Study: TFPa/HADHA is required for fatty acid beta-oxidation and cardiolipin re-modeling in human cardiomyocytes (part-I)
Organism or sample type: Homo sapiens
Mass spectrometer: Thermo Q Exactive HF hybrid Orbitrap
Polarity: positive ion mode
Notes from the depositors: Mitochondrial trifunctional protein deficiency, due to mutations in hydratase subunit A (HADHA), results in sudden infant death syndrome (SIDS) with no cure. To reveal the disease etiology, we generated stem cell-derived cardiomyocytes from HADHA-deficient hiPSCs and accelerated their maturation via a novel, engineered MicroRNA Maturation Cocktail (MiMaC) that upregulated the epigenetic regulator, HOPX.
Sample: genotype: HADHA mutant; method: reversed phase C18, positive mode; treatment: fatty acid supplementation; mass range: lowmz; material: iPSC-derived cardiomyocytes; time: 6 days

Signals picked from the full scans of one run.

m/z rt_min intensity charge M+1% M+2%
685.4355 5.85 1.2e6 1 54 -
736.5430 5.85 1.1e6 1 49 -
653.6555 5.85 5.8e5 1 50 -
590.4906 5.85 3.3e5 - - -
371.2400 5.85 1.8e5 - - -
279.1768 5.85 1.8e5 - - -
419.3155 5.85 1.8e5 - - -
151.0274 5.85 1.7e5 - - -
131.1623 5.85 2.0e6 - - -
301.1407 5.85 1.7e6 - - -
639.6392 5.85 1.3e6 1 41 6
478.3888 5.85 1.3e6 1 29 -
380.2793 5.85 1.2e6 1 31 -
596.5721 5.85 1.2e6 1 27 -
436.3418 5.85 9.7e5 1 29 -
540.5349 5.85 8.7e5 1 33 -
236.1675 5.85 8.1e5 - - -
792.5509 5.85 6.2e5 1 42 -
746.5073 5.85 5.8e5 1 45 -
300.1444 5.85 5.3e5 - - -
782.6080 5.85 5.3e5 1 48 -
413.2661 5.85 4.8e5 - - -
722.5284 5.85 4.5e5 - - -
188.0546 5.85 3.2e5 - - -
165.8604 5.85 2.9e5 - - -
781.5897 5.85 2.8e5 - - -
415.2115 5.85 2.5e5 - - -
138.1311 5.85 2.4e5 - - -
810.6364 5.85 2.3e5 - - -
265.1434 5.85 2.1e5 - - -
1104.0625 5.85 2.1e5 - - -
193.1521 5.85 2.0e5 - - -
170.1172 5.85 2.0e5 - - -
464.3734 5.85 1.8e5 - - -
187.6365 5.85 1.7e5 - - -
139.1229 5.86 3.1e5 - - -
492.4047 5.87 4.6e5 - - -
794.5685 5.87 1.9e6 1 48 -
834.5982 5.87 1.5e6 1 56 21
175.6325 5.87 8.2e5 - - -
826.6313 5.87 5.3e5 - - -
175.6373 5.87 4.8e5 - - -
733.5557 5.87 3.7e5 - - -
462.2980 5.87 2.4e5 - - -
562.5271 5.87 2.3e5 - - -
175.8879 5.87 2.0e5 - - -
121.0284 5.87 1.8e5 - - -
734.6053 5.88 5.5e5 1 34 -
393.2900 5.88 3.5e5 - - -
175.8834 5.88 3.2e5 - - -
283.2745 5.88 2.7e5 - - -
159.0303 5.89 5.2e5 - - -
758.6055 5.89 1.8e6 - - -
203.1503 5.89 1.5e6 - - -
740.5583 5.89 1.4e6 - - -
781.6212 5.89 9.7e5 - - -
203.1565 5.89 9.3e5 - - -
732.5532 5.89 8.2e5 - - -
203.4012 5.89 7.3e5 - - -
678.5424 5.89 5.5e5 - - -
203.4070 5.89 4.5e5 - - -
561.5248 5.89 3.6e5 - - -
190.1618 5.89 3.2e5 - - -
864.6473 5.90 1.4e6 1 62 -
189.9057 5.90 9.9e5 - - -
190.1566 5.90 4.2e5 - - -
304.2147 5.90 3.1e5 - - -
188.1362 5.91 1.5e6 - - -
188.1416 5.91 9.4e5 - - -
188.3870 5.91 7.1e5 - - -
189.9112 5.91 5.8e5 - - -
611.5395 5.91 4.8e5 1 34 -
188.3924 5.91 4.5e5 - - -
484.2823 5.91 4.1e5 - - -
167.0338 5.91 3.8e5 - - -
188.6383 5.91 1.6e5 - - -
741.5615 5.91 5.8e5 - - -
209.0807 5.93 1.2e6 - - -
775.5433 5.93 1.2e6 - - -
732.5893 5.93 4.2e5 - - -
827.6328 5.93 3.1e5 - - -
304.2068 5.94 4.1e5 - - -
767.5764 5.94 4.0e5 - - -
182.1366 5.94 3.2e5 - - -
194.6404 5.94 1.9e5 - - -
756.8479 5.94 2.8e5 - - -
608.5249 5.95 2.4e5 - - -
190.6465 5.96 2.1e6 2 13 -
190.6521 5.96 1.3e6 - - -
766.6122 5.96 7.5e5 - - -
638.6555 5.96 6.1e5 - - -
190.9029 5.96 6.0e5 - - -
706.5652 5.96 3.3e5 - - -
652.6713 5.96 2.9e5 - - -
804.5903 5.96 2.8e5 - - -
258.0975 5.96 2.6e5 - - -
788.9912 5.96 1.9e5 - - -
798.5908 5.96 1.2e6 - - -
190.8973 5.96 9.0e5 - - -
800.5555 5.96 7.5e5 1 60 -
